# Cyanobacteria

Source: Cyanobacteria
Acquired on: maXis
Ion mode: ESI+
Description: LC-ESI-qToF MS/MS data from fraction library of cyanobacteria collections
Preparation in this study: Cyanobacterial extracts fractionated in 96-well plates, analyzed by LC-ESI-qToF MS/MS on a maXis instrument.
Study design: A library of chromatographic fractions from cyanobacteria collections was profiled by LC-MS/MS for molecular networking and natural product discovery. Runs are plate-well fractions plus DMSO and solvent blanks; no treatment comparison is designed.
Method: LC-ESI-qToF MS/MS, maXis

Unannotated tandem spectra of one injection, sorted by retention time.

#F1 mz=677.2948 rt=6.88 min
vs [50-100%]: 309.2030 / 391.1068 | s [20-50%]: 310.2093 / 369.2402 / 389.2719 / 392.1104 | m [5-20%]: 274.1562 / 317.2207 / 345.1595 / 369.1205

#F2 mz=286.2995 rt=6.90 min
vs [50-100%]: 111.1161 | s [20-50%]: 199.1688 / 284.3298 | m [5-20%]: 112.1247 / 168.9858 / 188.0771 / 191.0859 / 233.2074 / 241.1608 / 257.2437

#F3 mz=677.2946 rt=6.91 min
vs [50-100%]: 309.2033 / 391.1069 | m [5-20%]: 295.2268 / 310.2066 / 335.2259 / 361.2418 / 369.1217 / 369.2390 / 387.2448 / 392.1087

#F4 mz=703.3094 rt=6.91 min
vs [50-100%]: 335.2192 / 391.1065 | s [20-50%]: 207.0992 | m [5-20%]: 195.1004 / 317.2096 / 318.2145 / 336.2219 / 392.1092 | w [0-5%]: 233.1144 / 413.2538

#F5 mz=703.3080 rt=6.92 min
vs [50-100%]: 335.2180 / 391.1075 | s [20-50%]: 207.0999 / 336.2231 / 392.1097 | m [5-20%]: 195.1009 / 317.2059 / 393.1109 / 409.1158 / 419.1656

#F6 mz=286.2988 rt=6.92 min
vs [50-100%]: 199.1704 / 284.3307 | s [20-50%]: 64.9363 / 111.1158 / 192.1656 / 200.1819 / 231.0542 / 257.1066 / 257.2499 / 284.3047

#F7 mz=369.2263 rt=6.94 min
vs [50-100%]: 165.0691 / 166.0768 / 180.0931 | s [20-50%]: 105.0693 / 197.0927 / 244.0648 / 256.1267 / 261.0665 / 279.0772 / 309.2047

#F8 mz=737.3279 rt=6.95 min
vs [50-100%]: 369.2394 | s [20-50%]: 370.2439 | m [5-20%]: 371.2434 / 391.1086 / 392.1079 | w [0-5%]: 249.9639 / 289.1544 / 367.2211 / 369.1227 / 387.2479

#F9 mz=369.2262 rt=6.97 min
vs [50-100%]: 165.0717 / 166.0796 / 309.2037 | s [20-50%]: 180.0937 / 241.1021 / 243.0559 / 279.0811 / 310.2047 / 327.0779 / 367.2184

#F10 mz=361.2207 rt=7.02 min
vs [50-100%]: 249.1447 / 289.1773 / 343.2260 / 359.2192 | s [20-50%]: 132.0568 / 195.1224 / 262.1489 / 275.1633 / 288.1726 / 344.2310

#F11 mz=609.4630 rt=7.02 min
vs [50-100%]: 317.2082 | s [20-50%]: 145.1004 / 157.1012 / 159.1156 / 173.1329 / 309.2040 / 345.2357 / 346.2522 / 563.4453 / 564.4512

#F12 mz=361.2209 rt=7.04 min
vs [50-100%]: 249.1480 / 289.1772 / 343.2235 / 344.2340 | s [20-50%]: 173.0945 / 220.1443 / 275.1638 / 315.1952 / 345.2374 | m [5-20%]: 121.1017
